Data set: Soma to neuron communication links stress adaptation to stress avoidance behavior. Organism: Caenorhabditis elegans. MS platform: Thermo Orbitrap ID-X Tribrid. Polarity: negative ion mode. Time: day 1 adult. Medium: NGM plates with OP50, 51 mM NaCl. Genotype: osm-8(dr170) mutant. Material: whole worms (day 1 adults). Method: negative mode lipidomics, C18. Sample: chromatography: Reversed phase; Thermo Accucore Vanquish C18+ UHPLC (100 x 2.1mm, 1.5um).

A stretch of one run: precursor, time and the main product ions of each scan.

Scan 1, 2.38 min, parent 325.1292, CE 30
53.391(87)
63.834(100)
86.682(91)
134.608(91)
207.452(84)

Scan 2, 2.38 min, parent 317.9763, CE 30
59.014(100)
87.009(33)
99.045(42)
143.072(26)
235.975(79)

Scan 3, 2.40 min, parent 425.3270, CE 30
53.645(34)
59.014(79)
101.803(36)
152.533(41)
194.347(47)
381.790(36)
425.326(100)

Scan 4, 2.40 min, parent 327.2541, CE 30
59.014(37)
87.108(21)
179.957(24)
309.243(23)
327.256(100)

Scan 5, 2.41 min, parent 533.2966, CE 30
59.014(100)
84.247(60)
88.928(51)
114.058(59)
128.808(53)
143.359(81)
148.487(63)

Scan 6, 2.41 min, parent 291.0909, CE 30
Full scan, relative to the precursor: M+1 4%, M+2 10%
59.014(9)
207.916(8)
216.850(8)
291.091(100)

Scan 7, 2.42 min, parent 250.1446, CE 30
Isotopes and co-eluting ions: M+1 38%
65.326(10)
108.121(12)
114.845(9)
250.145(100)

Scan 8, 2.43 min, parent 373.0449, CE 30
50.713(13)
52.178(13)
53.099(14)
59.014(100)
138.246(14)
184.316(13)
225.009(18)
357.014(99)

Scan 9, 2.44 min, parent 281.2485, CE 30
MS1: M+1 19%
281.141(1)
281.165(1)
281.182(1)
281.249(100)
281.312(1)
281.330(1)

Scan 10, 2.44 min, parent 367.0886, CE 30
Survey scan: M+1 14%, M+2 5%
72.042(6)
291.095(9)
305.064(7)
351.059(13)
367.089(100)

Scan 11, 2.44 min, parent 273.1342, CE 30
57.035(24)
59.014(71)
87.009(50)
190.128(19)
213.078(68)
273.136(100)

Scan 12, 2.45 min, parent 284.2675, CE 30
59.014(14)
247.885(8)
278.866(9)
284.267(100)

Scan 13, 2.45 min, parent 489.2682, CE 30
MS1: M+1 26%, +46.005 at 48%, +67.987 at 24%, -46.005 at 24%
53.032(22)
59.014(41)
80.965(56)
283.111(71)
489.262(100)

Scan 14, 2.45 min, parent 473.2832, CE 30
59.014(26)
143.072(7)
231.986(5)
325.185(6)
473.281(100)

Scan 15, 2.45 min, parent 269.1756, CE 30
225.220(49)
269.178(100)

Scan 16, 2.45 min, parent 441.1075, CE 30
59.014(41)
69.030(30)
73.916(26)
325.119(30)
386.452(31)
396.301(53)
425.077(100)

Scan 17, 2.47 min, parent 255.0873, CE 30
87.008(100)

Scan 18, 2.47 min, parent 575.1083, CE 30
97.066(27)
100.933(27)
284.975(100)
353.037(57)

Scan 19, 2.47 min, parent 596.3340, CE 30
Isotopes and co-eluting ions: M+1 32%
100.934(74)
213.178(74)
318.330(84)
375.182(100)
502.214(92)
536.445(85)

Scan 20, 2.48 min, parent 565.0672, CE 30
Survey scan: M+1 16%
61.988(92)
73.012(81)
215.971(100)
269.229(83)
315.814(84)
354.222(94)

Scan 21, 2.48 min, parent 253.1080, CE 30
79.910(27)
108.055(28)
120.020(29)
187.196(29)
209.155(100)

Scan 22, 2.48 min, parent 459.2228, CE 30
59.014(100)
97.066(44)
100.021(34)
262.053(38)
325.309(39)

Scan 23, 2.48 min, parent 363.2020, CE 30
59.014(100)
78.048(37)
113.061(51)
143.072(42)
143.103(39)
351.879(39)

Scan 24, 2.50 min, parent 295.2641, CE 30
87.009(13)
139.936(11)
295.266(100)

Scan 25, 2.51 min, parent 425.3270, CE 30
54.759(29)
59.014(34)
73.809(25)
83.834(23)
87.942(26)
100.420(27)
425.329(100)

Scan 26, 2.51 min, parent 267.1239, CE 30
55.573(100)
65.687(81)
107.430(91)
166.473(82)
250.531(89)

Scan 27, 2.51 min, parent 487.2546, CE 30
59.014(100)
113.004(62)
134.876(75)
389.408(71)

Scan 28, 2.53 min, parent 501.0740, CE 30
57.035(20)
59.014(30)
196.038(15)
201.974(16)
284.975(58)
303.235(28)
353.036(39)
462.908(17)
501.074(100)

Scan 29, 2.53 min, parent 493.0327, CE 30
59.014(100)
61.988(74)
104.923(42)
251.237(42)
267.234(68)
284.976(54)
422.960(43)
433.011(83)

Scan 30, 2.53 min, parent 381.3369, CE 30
96.984(15)
181.977(17)
185.137(14)
217.003(46)
242.828(16)
381.341(100)

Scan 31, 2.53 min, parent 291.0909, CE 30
59.014(100)
73.957(63)
194.850(69)
221.153(80)
260.863(76)
276.158(70)

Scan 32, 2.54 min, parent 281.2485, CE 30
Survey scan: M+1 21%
281.141(1)
281.182(1)
281.249(100)
281.330(1)

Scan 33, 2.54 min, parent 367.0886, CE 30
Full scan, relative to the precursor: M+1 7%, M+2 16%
124.874(4)
148.184(4)
230.993(4)
302.025(4)
346.254(5)
351.057(10)
367.089(100)

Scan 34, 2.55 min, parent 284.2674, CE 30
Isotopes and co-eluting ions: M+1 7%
59.014(20)
108.937(10)
247.058(8)
284.267(100)

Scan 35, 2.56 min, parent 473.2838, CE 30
59.014(40)
75.099(8)
141.186(7)
400.418(7)
473.281(100)

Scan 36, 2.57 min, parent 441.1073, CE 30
59.014(18)
138.871(12)
316.912(15)
328.377(14)
357.013(22)
396.297(31)
397.304(20)
425.077(100)

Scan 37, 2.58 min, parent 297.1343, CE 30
138.024(75)
297.133(100)

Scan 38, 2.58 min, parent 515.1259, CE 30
59.014(41)
225.008(100)
293.072(89)
301.866(18)

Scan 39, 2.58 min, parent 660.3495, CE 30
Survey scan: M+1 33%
137.621(61)
141.017(100)
326.389(70)

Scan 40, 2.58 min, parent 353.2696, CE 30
79.939(43)
120.903(54)
189.163(42)
353.265(100)
